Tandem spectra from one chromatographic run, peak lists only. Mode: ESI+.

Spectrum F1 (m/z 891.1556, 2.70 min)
m/z  интенсивность
84.0115  123
114.0909  132
135.0389  146
163.0381  191
163.0647  141
195.0653  498
196.0670  151
212.0897  1000
213.1009  274
213.2351  125
217.0451  163
282.1740  160
292.0494  981
293.0580  252
294.0506  163
295.0670  165
297.0007  264
297.0337  156
309.0752  323
314.0281  333
318.9805  146
320.0160  125
334.9618  175
338.1369  139
350.1188  144
411.1904  118
433.1749  189
455.1761  118
465.0237  130
507.0266  380
529.0210  179
547.0164  139
559.1945  127
595.9802  127
597.1260  130
598.1514  149

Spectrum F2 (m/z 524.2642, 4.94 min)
m/z  интенсивность
54.8971  73
135.0408  77
166.0995  93
184.0718  76
189.0803  79
209.0757  76
211.1128  73
229.1019  87
233.0088  73
239.1170  75
239.2277  88
240.1017  77
243.0058  82
254.1373  79
298.1243  80
306.1528  76
308.1574  82
311.1396  77
314.1287  77
322.1879  77
352.9202  76
395.1749  103
407.2780  77
408.1450  112
416.1433  75
424.1805  148
424.2247  76
426.1554  117
436.1863  103
465.2402  77
492.2359  153
493.2435  104
495.2548  226
507.2402  92
510.3475  77
524.2634  1000

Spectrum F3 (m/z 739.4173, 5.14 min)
m/z  интенсивность
109.0604  143
109.0936  139
123.1149  145
183.1189  135
211.0207  152
247.1231  135
283.0903  137
298.2105  128
311.1696  154
315.1446  141
330.2064  204
360.2177  147
361.2389  256
364.2469  141
372.2172  226
377.2678  126
381.2018  1000
382.2075  670
384.1989  150
385.2017  202
385.2518  128
387.2201  147
400.2367  137
401.2594  132
403.2058  258
412.2521  126
441.7446  130
483.3139  128
502.2524  126
513.2827  156
520.6020  135
553.2324  126
602.3507  141
685.4240  141
706.4096  193
737.2740  130

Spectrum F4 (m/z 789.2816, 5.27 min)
m/z  интенсивность
72.9212  233
96.0792  253
113.0423  213
148.0810  250
240.0946  207
251.1513  227
258.0992  313
275.1361  277
344.1067  207
348.2490  217
383.6569  213
385.2044  247
386.1646  1000
388.2103  227
389.2489  217
392.2403  290
414.2152  203
417.1575  390
421.2415  207
429.2947  210
430.2184  507
439.1656  267
465.2357  280
475.1321  217
530.4211  213
544.2341  383
593.1158  207
710.3234  223
729.2726  260
731.2589  370
741.4757  207
757.2576  693
758.2559  390
759.2579  570
760.2579  410
785.2604  213

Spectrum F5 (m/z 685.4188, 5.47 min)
m/z  интенсивность
74.0170  39
105.0540  40
133.0732  49
185.1364  47
187.1433  43
255.0957  47
258.0729  43
268.2040  44
271.1453  39
286.1692  45
299.1967  40
301.8398  43
307.1539  46
313.1190  42
318.1480  52
333.1391  45
337.1042  75
343.3115  46
344.2366  40
347.2342  42
350.1667  39
353.1721  61
354.2040  1000
355.2091  383
356.2105  136
367.2086  41
414.2254  165
415.2261  61
417.1830  40
423.1441  42
479.1542  42
483.2531  42
552.3728  43
555.2779  76
587.0331  51
651.1689  40

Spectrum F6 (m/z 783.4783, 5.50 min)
m/z  интенсивность
97.0639  167
107.0457  160
109.0302  160
147.0862  155
159.0797  470
160.0683  148
161.1289  146
177.0907  562
177.1241  160
178.0884  151
180.1102  157
212.0586  171
224.1982  421
312.2014  153
332.2264  1000
332.2804  146
336.2504  148
353.1485  146
383.2294  148
387.2241  148
391.2448  213
392.2455  479
414.2246  646
414.3251  155
415.2314  269
418.2631  167
447.2304  148
448.1978  162
465.2065  157
465.3008  151
467.2238  155
513.1812  151
563.2030  148
574.2817  164
604.2890  146
641.3074  155

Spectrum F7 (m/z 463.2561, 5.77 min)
m/z  интенсивность
93.0674  123
109.0291  115
129.0721  118
160.0883  112
180.1357  110
186.0511  406
186.0824  113
196.0834  177
203.0948  270
206.0543  105
207.0800  107
212.0703  128
226.0820  126
237.9674  214
252.1363  105
267.1265  113
274.1786  302
275.1812  137
286.1417  125
296.1270  283
297.1323  302
308.9950  252
310.1383  147
311.0034  236
331.2205  105
356.2080  206
376.0506  184
377.0412  134
378.0533  113
418.1218  137
428.2618  115
444.1175  249
445.1158  136
446.1196  294
447.1211  177
463.2542  1000

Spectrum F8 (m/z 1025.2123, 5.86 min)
m/z  интенсивность
345.1037  31
401.1696  33
412.0209  34
414.0172  38
437.0985  30
480.0847  1000
481.0853  318
482.0823  794
483.0849  277
484.0840  87
512.1110  194
513.1158  59
514.1098  137
515.1108  121
516.0967  36
688.4302  34

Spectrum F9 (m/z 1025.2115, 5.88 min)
m/z  интенсивность
177.0763  83
249.2021  77
259.8542  94
264.1723  90
268.0961  80
300.8075  108
327.2206  83
340.3340  90
349.1958  101
358.1114  87
367.2041  83
372.1765  82
375.2123  83
385.2305  293
387.1460  89
400.1448  86
402.1793  107
434.8359  101
480.0858  1000
481.0917  197
482.0818  765
482.1362  89
483.0819  318
484.0869  125
512.1086  259
513.0591  107
513.1039  190
514.1082  466
515.1174  124
515.2361  76
559.1574  94
618.0482  76
622.3451  85
659.3325  87
761.0412  92
817.9583  76

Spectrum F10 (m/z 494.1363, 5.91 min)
m/z  интенсивность
143.0844  91
196.1090  87
201.0741  123
219.0896  136
222.0782  74
235.9707  120
250.1197  173
262.9961  75
268.1318  145
271.0820  141
284.0875  140
284.1270  102
296.1245  81
297.1338  171
310.1374  111
312.1204  296
313.1302  127
324.9927  193
325.1259  106
326.1369  144
326.9949  255
352.1918  205
353.1990  84
381.2001  75
394.0475  165
398.1121  94
400.1065  113
412.0920  95
432.1100  82
434.1122  95
460.1123  760
461.1152  165
462.1098  1000
463.1119  204
464.1187  116
494.1413  131

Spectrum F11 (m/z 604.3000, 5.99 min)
m/z  интенсивность
113.0867  33
123.0838  32
135.0784  51
170.0786  34
173.1018  34
197.0104  32
215.1378  30
229.1529  31
234.0841  32
235.1303  35
237.0772  31
255.1840  31
267.2081  47
278.1084  33
282.1307  30
285.1318  33
286.1751  33
295.1080  46
324.1496  38
327.2168  33
347.1000  30
353.1715  33
358.1788  33
358.2052  29
363.1638  44
372.1846  50
380.1491  31
402.1112  39
402.2986  40
410.1190  31
422.1582  29
452.2114  50
507.1012  60
515.2445  75
532.2784  41
604.2982  1000

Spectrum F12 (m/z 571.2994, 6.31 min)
m/z  интенсивность
73.9502  44
104.0679  38
105.0762  42
112.9875  41
147.0813  45
157.1192  39
184.1205  35
186.0758  38
197.0803  38
216.0983  48
219.9551  34
223.1298  37
232.1297  38
234.1088  145
240.1233  39
289.1558  42
304.9485  35
305.1919  39
333.1751  103
334.1817  57
340.1935  39
342.2128  39
370.1966  36
371.2135  35
382.1597  55
399.2546  57
401.2709  45
401.3147  35
429.1685  39
472.2286  224
473.2342  69
473.3188  42
540.3240  38
546.7426  39
557.3539  38
571.2975  1000

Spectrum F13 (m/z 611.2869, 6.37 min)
m/z  интенсивность
121.1048  89
135.1134  218
138.0931  80
158.0574  83
196.1327  244
198.1168  114
209.0880  94
209.1216  84
221.1218  81
222.1775  90
233.1635  83
238.0793  170
240.0739  102
261.1309  83
266.0729  120
268.0689  120
270.0507  89
285.1605  80
289.2130  97
307.1949  101
382.2487  81
385.2277  85
431.2488  152
479.2140  97
494.2676  101
538.2560  391
549.3773  233
550.3770  249
551.2634  94
551.3876  124
565.2899  196
567.2910  436
568.2983  182
569.3044  100
609.4297  124
611.2863  1000

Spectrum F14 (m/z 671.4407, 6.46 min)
m/z  интенсивность
123.1170  156
134.0609  167
162.0901  169
167.0900  187
268.2060  411
269.2105  333
284.1967  167
296.2007  645
312.1946  272
314.2087  494
328.2291  699
329.2294  209
337.1847  161
342.2493  197
361.2292  215
369.2007  224
378.2402  195
384.2377  291
389.2218  165
399.2161  279
429.2577  406
457.2495  224
458.2543  339
459.2679  177
473.2746  207
561.3777  205
580.3888  159
607.3888  823
608.3929  445
623.3871  209
637.2640  156
639.4185  1000
640.4218  605
641.4208  219
669.4600  199
671.4427  193

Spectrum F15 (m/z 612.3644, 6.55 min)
m/z  интенсивность
121.1025  37
134.0982  31
187.0983  59
215.0942  58
216.1042  33
258.1480  1000
259.1516  267
266.1721  33
355.2195  67
363.2264  33
380.2392  43
609.2481  71

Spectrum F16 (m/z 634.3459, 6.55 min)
m/z  интенсивность
129.0698  48
149.0938  42
171.1154  46
174.0682  53
208.1311  43
222.1745  47
229.0115  45
251.1118  44
252.1446  51
258.1456  59
259.1499  69
263.0619  43
281.1440  69
288.1615  115
310.2055  45
317.2141  58
322.1307  46
333.1986  43
339.1888  48
341.2128  48
344.2284  45
357.1338  48
360.1906  47
364.2425  47
369.1773  271
370.1855  133
396.1424  50
488.3430  44
501.2675  53
559.3451  50
575.1147  45
601.9643  48
622.6919  45
632.3558  50
632.4446  57
634.3459  1000

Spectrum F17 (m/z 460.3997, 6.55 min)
m/z  интенсивность
101.1162  51
103.0402  57
107.0843  64
118.9943  51
119.0863  53
131.0876  51
133.0981  52
135.1174  43
144.1005  110
149.1375  50
173.1253  48
185.1278  60
186.0648  48
190.0858  46
196.0712  43
199.0721  52
199.1057  47
226.0520  46
232.0970  43
235.1498  47
235.9735  67
237.0772  43
252.1478  43
254.1847  59
257.1024  47
281.0899  47
293.0048  44
294.9832  77
306.0706  51
327.1449  56
367.1848  61
419.8781  46
428.2245  48
432.0959  43
458.2627  51
460.3983  1000

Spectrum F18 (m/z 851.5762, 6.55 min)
m/z  интенсивность
109.1108  116
135.1146  89
140.0717  84
179.1428  105
187.1211  99
188.8408  100
208.0974  132
213.7899  99
217.1579  291
282.1908  116
312.2043  141
324.7189  108
328.2365  86
331.2420  84
347.2074  89
348.2515  424
349.2588  86
371.1582  119
372.8477  84
373.2333  115
374.2320  1000
375.2338  255
376.2155  118
376.2393  119
377.2306  93
378.1325  93
397.1995  121
405.1133  90
406.1153  102
476.0521  92
479.2400  99
486.0307  87
500.3323  176
501.3477  100
649.2087  90
691.3632  89

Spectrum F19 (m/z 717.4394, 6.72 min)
m/z  интенсивность
119.0810  72
125.0566  72
136.1146  71
163.0596  73
250.1661  76
256.1024  75
285.0563  94
326.2019  74
337.1073  102
342.9989  130
343.0269  116
346.1857  78
348.0337  73
355.2207  76
358.2440  104
359.1876  84
363.2141  132
366.2672  88
371.1561  87
371.2238  123
371.2563  133
373.2339  197
374.2397  81
396.0156  71
397.2227  93
406.3515  73
441.2245  99
463.2824  71
489.2657  71
634.2411  148
654.2578  93
670.4030  72
683.2684  224
685.2902  82
715.4489  111
717.4408  1000

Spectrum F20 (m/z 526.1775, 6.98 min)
m/z  интенсивность
80.9462  135
103.0525  142
106.0669  131
121.0623  910
135.1148  158
153.1284  119
161.1163  129
189.0871  138
191.1045  133
206.0917  152
233.0789  125
236.9793  308
238.9769  238
251.1282  129
282.8595  119
314.1431  133
322.6844  148
348.1976  135
357.0388  386
358.0400  150
359.0344  579
376.1282  119
377.1943  123
389.0272  197
390.0321  133
391.0263  127
392.9054  129
393.2318  131
404.1226  314
405.1283  172
406.1266  140
459.0444  127
494.1655  138
496.1720  154
524.1833  458
526.1766  1000

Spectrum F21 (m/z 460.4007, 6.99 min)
m/z  интенсивность
95.0804  120
99.0817  118
109.0977  137
110.0968  120
121.1006  161
123.0421  167
133.0318  135
134.0839  127
144.1024  123
151.1424  142
156.0796  120
191.0877  142
218.1341  118
221.9645  146
236.1430  169
240.1974  120
245.0276  152
266.1503  118
267.1988  133
288.1293  135
288.2272  165
288.2542  222
294.1926  146
295.1827  230
308.0654  161
309.0561  125
320.2003  120
323.1988  182
348.2273  144
351.1527  123
352.9505  123
354.2401  137
361.2332  125
374.1122  133
454.3800  123
460.4002  1000

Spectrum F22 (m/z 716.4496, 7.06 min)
m/z  интенсивность
124.0805  84
161.1286  79
164.9333  83
172.0702  83
186.0946  78
212.1017  98
218.1044  78
223.1563  76
228.1388  93
249.1831  123
263.1070  102
268.2015  78
296.2013  219
297.2027  101
314.2097  1000
315.2144  247
327.2234  74
332.1725  88
337.0980  74
342.9977  89
349.2602  75
353.0732  85
353.2152  74
355.2205  89
403.0685  78
412.7358  76
413.2298  209
413.2625  158
510.3293  99
520.2348  125
521.2294  118
600.1027  84
616.1918  115
689.3680  74
712.4760  75
714.3141  98

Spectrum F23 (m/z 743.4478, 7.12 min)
m/z  интенсивность
136.1169  36
145.0942  38
181.0983  34
231.1402  39
231.2174  33
250.1096  39
272.0978  37
301.2151  120
302.2157  78
307.2018  34
323.1968  608
324.2014  120
328.1811  35
329.1902  33
341.2060  132
342.2062  39
349.2682  34
367.7852  43
368.8262  53
372.7375  70
380.3350  33
381.2408  316
381.2854  34
382.2441  134
383.2200  1000
384.2210  273
385.2270  70
387.2367  54
399.2529  55
403.2559  45
410.6987  33
411.2508  35
413.2631  35
420.8072  41
425.2514  33
427.7293  35

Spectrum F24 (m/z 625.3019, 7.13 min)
m/z  интенсивность
107.0907  62
109.0996  66
114.1036  72
123.1235  57
134.0929  57
139.0455  59
210.0165  57
224.1075  61
249.1924  61
289.1352  59
296.2032  121
327.2267  64
365.2522  60
369.2062  64
375.8552  62
436.6862  58
465.2245  103
476.2419  62
481.3197  128
507.2865  128
508.2845  92
509.2923  65
547.2581  84
551.2649  197
552.2728  328
553.2780  261
556.4292  65
565.2790  61
566.3339  68
575.3569  110
576.3605  76
579.3026  60
581.3101  166
582.3181  205
623.2587  71
625.3017  1000

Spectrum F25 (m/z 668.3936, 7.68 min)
m/z  интенсивность
82.9436  76
101.0603  156
109.1164  72
123.0840  72
128.0669  81
187.1484  75
189.1608  76
197.0636  74
233.0814  185
246.1021  73
250.0910  81
271.0565  83
326.1357  78
333.2424  161
337.1093  96
338.1109  73
351.2260  83
354.2137  87
367.1940  73
367.2290  72
373.2141  120
426.2046  78
427.2136  81
486.2342  100
502.2656  94
578.3758  70
579.2462  83
580.2274  72
580.3782  79
592.2404  79
593.2809  82
607.1849  75
609.3734  80
610.3778  74
637.3505  132
668.3940  1000

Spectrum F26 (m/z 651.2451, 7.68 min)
m/z  интенсивность
132.0088  193
183.1211  178
196.8627  166
224.0691  231
267.1434  211
267.1791  196
312.1028  175
322.1952  181
332.1837  169
333.3150  196
337.1054  261
350.2777  199
352.1963  190
353.1781  172
386.2158  184
437.2685  229
438.2542  163
446.0664  211
490.8770  196
505.2055  193
515.2021  326
517.1783  252
521.2231  214
535.2404  258
547.2380  276
550.2618  312
564.2387  1000
565.2357  392
575.3536  175
577.2498  258
578.2589  184
579.2619  187
580.2226  175
593.3778  205
624.2559  273
651.2399  457

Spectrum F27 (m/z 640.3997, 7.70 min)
m/z  интенсивность
105.0496  102
108.0846  113
149.0914  113
175.1346  95
230.0354  106
261.1006  113
296.2014  185
312.1960  157
346.1969  121
359.2292  105
368.2101  115
369.2009  105
369.2521  97
377.2748  97
389.2606  97
401.7366  105
404.8263  97
441.2693  97
444.2122  105
481.3245  116
486.2366  100
506.2197  111
507.2965  154
533.3321  108
546.1891  95
561.2459  131
563.2539  175
571.2360  175
575.3541  203
577.3801  164
580.2459  108
581.7792  95
589.2363  151
597.2961  106
610.3831  103
640.3949  1000

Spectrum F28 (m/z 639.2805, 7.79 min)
m/z  интенсивность
296.2052  125
298.2187  122
416.1998  111
417.2062  100
422.2465  213
428.2139  100
450.2677  153
467.2099  104
481.3186  222
492.2154  100
507.2800  250
508.2747  185
532.2491  106
537.2689  159
546.2311  207
549.2454  120
552.2794  111
554.2536  128
555.2531  188
563.2646  466
564.2661  217
566.2875  355
567.2959  1000
568.2982  453
569.2841  139
575.3605  214
576.3580  149
578.2485  141
581.2400  124
582.2399  100
595.2853  297
597.2830  141
623.2465  211
636.3748  125
637.2660  370
639.2844  279

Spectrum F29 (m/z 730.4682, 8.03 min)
m/z  интенсивность
95.0823  33
121.1071  35
152.0993  36
165.0969  34
168.1503  34
176.1069  34
197.1332  37
228.1346  54
229.1411  33
236.9734  33
240.1696  36
268.2019  167
296.2014  384
297.2044  90
298.0833  33
298.2164  46
302.8730  49
328.2274  1000
328.2759  38
329.2299  271
330.2253  76
352.9113  54
354.9130  49
356.9083  51
357.8749  74
362.8222  48
399.2161  35
524.3092  41
578.4007  145
610.4314  75
611.2474  32
638.4179  239
639.4247  57
640.4219  67
670.4488  55
698.4409  34

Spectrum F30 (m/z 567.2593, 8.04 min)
m/z  интенсивность
111.0791  113
128.9999  119
154.1064  130
173.1385  117
175.1164  117
185.0739  153
199.1564  130
204.0590  128
240.9527  125
247.1448  132
251.1043  103
301.2008  100
304.9070  113
313.1291  109
318.1049  105
327.2998  107
331.2785  147
371.2607  102
391.2559  103
415.3167  123
425.8096  109
437.1968  102
467.3438  115
488.1853  109
490.2430  105
493.2890  111
521.2428  140
523.2828  174
538.3621  132
539.2656  324
540.2688  111
549.2493  167
550.2620  107
550.3509  125
552.2443  102
567.2578  1000

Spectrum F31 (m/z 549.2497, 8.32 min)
m/z  интенсивность
95.0842  130
115.0506  163
123.0433  157
135.8227  142
144.1882  121
181.0502  123
181.0984  117
196.8579  167
212.1481  119
239.1109  132
250.1081  134
256.0771  136
267.1367  128
299.2545  115
307.1880  140
325.1777  161
335.2520  121
377.2788  159
403.1205  136
426.8354  130
448.2610  188
449.2542  130
461.2356  169
476.2224  456
477.2199  251
477.2660  328
488.2304  155
503.2357  582
504.2574  213
505.2552  444
505.7504  144
508.2704  119
522.2560  163
532.2458  123
535.3450  125
549.2493  1000

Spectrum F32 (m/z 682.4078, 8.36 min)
m/z  интенсивность
105.0658  53
107.0844  49
109.0995  65
140.9032  51
155.0798  56
161.1309  61
167.1435  62
177.0944  67
189.0618  56
233.0764  53
242.0858  55
275.1819  52
290.0820  56
304.8020  51
311.2913  53
321.1925  59
351.3155  57
354.3018  50
366.2477  57
425.2444  58
433.3025  51
440.2148  113
442.2195  56
450.1764  50
481.9759  57
495.3339  62
500.2284  72
516.2800  70
517.2448  52
518.2806  60
527.3253  51
559.3535  57
590.3583  69
622.3287  62
622.3823  61
682.4083  1000

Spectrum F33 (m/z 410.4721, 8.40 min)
m/z  интенсивность
85.0973  180
118.0680  134
120.1202  153
126.0278  158
131.0807  170
133.1049  125
136.1147  101
137.1312  151
160.0857  146
161.0933  137
171.1134  113
173.1279  122
176.0618  166
176.1594  122
179.0816  125
182.1243  151
195.1315  170
199.1562  153
201.1586  132
206.8940  122
207.0913  149
212.1451  101
214.2465  146
219.1419  110
234.0993  182
235.1528  101
243.1978  122
253.0418  139
265.2458  134
270.3170  113
284.0839  194
309.2993  156
321.2642  101
337.2931  103
369.2025  103
410.4720  1000

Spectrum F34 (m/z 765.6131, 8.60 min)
m/z  интенсивность
93.0666  61
109.0997  71
116.0709  183
117.1540  62
121.1027  83
143.0685  62
149.1255  60
159.0838  76
175.1479  82
246.8479  70
251.1452  75
256.8157  116
293.1105  68
338.7296  67
388.2654  62
394.8105  67
397.2076  75
402.3014  357
403.3070  97
430.7047  66
432.6883  73
461.3769  135
462.3696  99
509.3332  79
526.8017  66
546.6462  119
550.6014  71
578.5047  67
584.3380  62
589.1724  70
594.4918  62
604.5647  123
631.2077  61
707.5399  67
729.6962  68
765.6121  1000

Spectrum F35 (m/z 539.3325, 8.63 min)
m/z  интенсивность
82.9470  172
127.0361  104
152.0005  132
157.1015  152
159.0810  122
164.1349  120
164.9203  92
171.1091  158
177.0918  100
186.1350  86
189.1247  104
202.0841  92
203.1084  116
212.0869  118
219.9428  102
221.2270  126
242.8411  116
247.1004  94
267.9458  88
282.2807  120
283.2800  114
297.1258  82
324.7363  90
326.1025  100
337.0955  102
342.2097  86
342.2833  98
346.1224  122
359.3040  108
419.2423  120
441.3087  106
483.4347  86
502.5537  90
504.3306  118
537.2820  82
539.3317  1000

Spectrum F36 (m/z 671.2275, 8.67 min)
m/z  интенсивность
97.0992  121
186.1059  107
231.9726  109
238.1501  121
267.0690  136
337.1041  114
372.1617  111
441.2250  127
466.3092  112
491.2167  114
502.3907  132
507.1490  172
511.8449  114
534.1431  154
546.2972  107
565.2089  140
582.2889  161
585.2099  152
593.1968  442
594.2050  487
595.1983  442
596.1880  140
609.2800  121
621.1845  279
621.6668  112
622.1923  136
623.1886  194
626.2147  129
638.3817  111
652.4404  129
653.2184  1000
654.2155  352
655.2143  379
656.2112  143
669.2922  134
671.2175  353

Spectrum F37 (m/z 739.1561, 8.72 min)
m/z  интенсивность
107.9671  102
141.0666  100
176.1519  103
198.9211  110
219.2101  100
224.0188  97
231.1075  91
245.1957  96
256.8207  168
309.8283  111
311.8214  188
337.1043  211
338.1136  144
350.1963  96
359.8658  97
362.8263  344
363.8570  91
364.8321  222
365.7872  194
366.8218  148
367.7851  208
368.9016  96
369.7828  130
384.3277  89
415.8238  117
422.7760  102
477.1848  108
561.2048  89
577.2499  97
610.2656  113
615.1811  97
617.2315  136
657.2439  111
693.1481  100
737.1614  380
739.1540  1000

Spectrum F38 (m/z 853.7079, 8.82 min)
m/z  интенсивность
80.9463  137
144.0787  156
183.0730  173
198.8707  139
203.1149  135
211.1075  132
229.1475  137
235.0254  135
267.2641  144
311.2369  130
323.1599  159
339.1768  142
357.2061  135
368.3179  132
381.3370  132
409.3432  149
425.2986  132
427.3547  1000
427.4403  161
428.3600  498
428.4190  151
429.1295  163
429.3351  173
454.3000  190
470.3316  137
477.7498  173
528.6293  161
532.6177  524
536.6440  137
549.3310  142
575.7409  163
587.0909  159
588.5846  151
676.6317  151
822.3547  130
851.5621  183

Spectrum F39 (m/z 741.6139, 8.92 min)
m/z  интенсивность
97.0659  170
133.0892  170
135.1357  181
167.0568  167
167.1750  164
250.1951  167
275.0807  170
279.0844  178
282.2983  189
307.1154  161
312.7818  334
349.2818  167
362.8254  309
364.8188  212
365.7875  412
367.7825  571
369.7830  228
370.7422  189
371.7755  262
372.7438  510
380.3177  649
381.3183  273
409.3513  176
419.8448  173
421.8202  178
422.7841  412
423.3403  164
430.2188  170
436.8784  181
475.7772  248
475.8614  173
485.2783  170
655.2259  195
658.1802  209
666.2576  195
741.6113  1000

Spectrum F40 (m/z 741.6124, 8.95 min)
m/z  интенсивность
109.1039  75
116.0700  81
119.0833  88
137.0324  79
148.0835  105
168.0420  95
256.8175  84
284.7882  92
309.0899  89
311.3130  86
312.7847  137
338.1180  79
364.8276  130
365.1044  95
367.7858  261
367.8464  86
368.8156  107
369.7771  93
370.7397  89
371.7663  77
372.7411  124
374.7426  79
380.3162  287
390.1125  78
422.7816  130
439.4049  92
473.7848  128
476.7565  135
507.2986  84
513.3654  77
523.3237  123
615.3381  81
629.2722  91
681.3647  88
691.2173  110
741.6149  1000

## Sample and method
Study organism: Porites
Instrument: maXis
Method: maXis QTOF
Dataset: Coral Interface Metabolomics
